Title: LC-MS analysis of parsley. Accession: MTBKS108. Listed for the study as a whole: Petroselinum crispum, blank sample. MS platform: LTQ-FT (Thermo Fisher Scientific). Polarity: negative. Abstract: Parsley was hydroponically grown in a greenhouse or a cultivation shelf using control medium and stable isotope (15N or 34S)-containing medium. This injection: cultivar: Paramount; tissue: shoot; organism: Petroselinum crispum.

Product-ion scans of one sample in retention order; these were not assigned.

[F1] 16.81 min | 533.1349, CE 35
m/e,INTENSITY
191.0822,1.00
192.1490,0.50
314.0716,0.22
341.9407,0.61
345.2414,0.05
357.8815,0.98
359.7350,0.19
399.1026,0.22
400.1808,0.57
402.3158,0.11
435.9806,0.79
462.0426,0.39
474.5578,0.08
488.2564,0.23
498.1572,0.06
507.9933,0.12
516.0484,0.42

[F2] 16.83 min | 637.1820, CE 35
m/e,INTENSITY
295.3155,1.00
326.7958,0.13
502.8234,0.94
534.9460,0.28
619.2705,0.09

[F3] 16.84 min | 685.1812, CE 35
m/e,INTENSITY
302.9738,0.05
321.0768,0.04
343.0309,0.24
345.0836,0.08
363.0052,0.06
521.1797,0.20
539.2132,0.08
581.2334,0.17
625.1254,0.12
667.1548,1.00

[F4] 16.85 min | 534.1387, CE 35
m/e,INTENSITY
191.1580,0.84
192.2405,0.37
342.1787,0.07
357.9438,0.74
359.2555,0.12
361.7651,0.41
373.8065,0.10
394.3026,0.08
397.9850,0.06
399.9734,0.54
436.0848,1.00
474.9094,0.10
516.7477,0.08

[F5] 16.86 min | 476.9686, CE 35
m/e,INTENSITY
284.8716,0.10
305.0006,0.56
342.9592,1.00
373.2374,0.04
385.1375,0.03
389.1429,0.39
433.1544,0.05
458.9372,0.10

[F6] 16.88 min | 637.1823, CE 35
m/e,INTENSITY
295.1714,0.47
388.6833,0.47
445.3107,0.70
502.8334,0.87
524.9053,0.37
532.5483,0.60
548.9990,0.41
570.1393,1.00
572.8574,0.23

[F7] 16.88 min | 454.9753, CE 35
m/e,INTENSITY
320.9372,1.00
351.0461,0.09

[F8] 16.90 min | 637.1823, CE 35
m/e,INTENSITY
296.1212,0.69
418.4257,0.88
462.2368,1.00
555.7381,0.70

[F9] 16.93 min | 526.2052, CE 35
m/e,INTENSITY
191.1347,0.15
243.8768,1.00
247.8902,0.32
337.2175,0.18
354.3914,0.13
379.9893,0.09
381.9551,0.12
392.2331,0.39
394.0762,0.68
404.1636,0.16
410.3967,0.32
420.0992,0.18
439.1742,0.32
460.3907,0.18
466.9014,0.12
482.2108,0.32
482.9218,0.91
498.7675,0.17
507.8630,0.15

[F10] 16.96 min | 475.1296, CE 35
m/e,INTENSITY
132.9898,0.15
281.2105,0.10
295.6833,0.04
331.1963,0.17
333.1871,0.04
341.0628,0.06
343.3473,0.11
367.3445,0.08
368.3920,0.10
376.9755,0.09
385.1539,0.11
413.0557,0.14
457.0199,1.00

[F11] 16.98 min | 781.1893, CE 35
m/e,INTENSITY
376.9510,0.49
439.1360,0.51
454.7120,0.39
485.3876,0.18
618.9301,0.71
647.3259,0.55
665.3734,1.00
719.9948,0.54

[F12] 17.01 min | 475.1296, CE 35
m/e,INTENSITY
132.9398,0.68
256.2031,0.09
303.2654,0.07
309.2221,0.09
312.9352,0.12
315.0954,0.04
325.1232,0.05
330.1917,0.11
343.1972,0.29
359.0302,0.17
371.0674,0.37
377.2077,0.20
385.2007,0.40
387.2046,0.05
394.8917,0.28
413.1440,0.11
415.1325,0.12
428.8107,0.09
438.2126,0.04
440.3997,0.05
457.2166,1.00
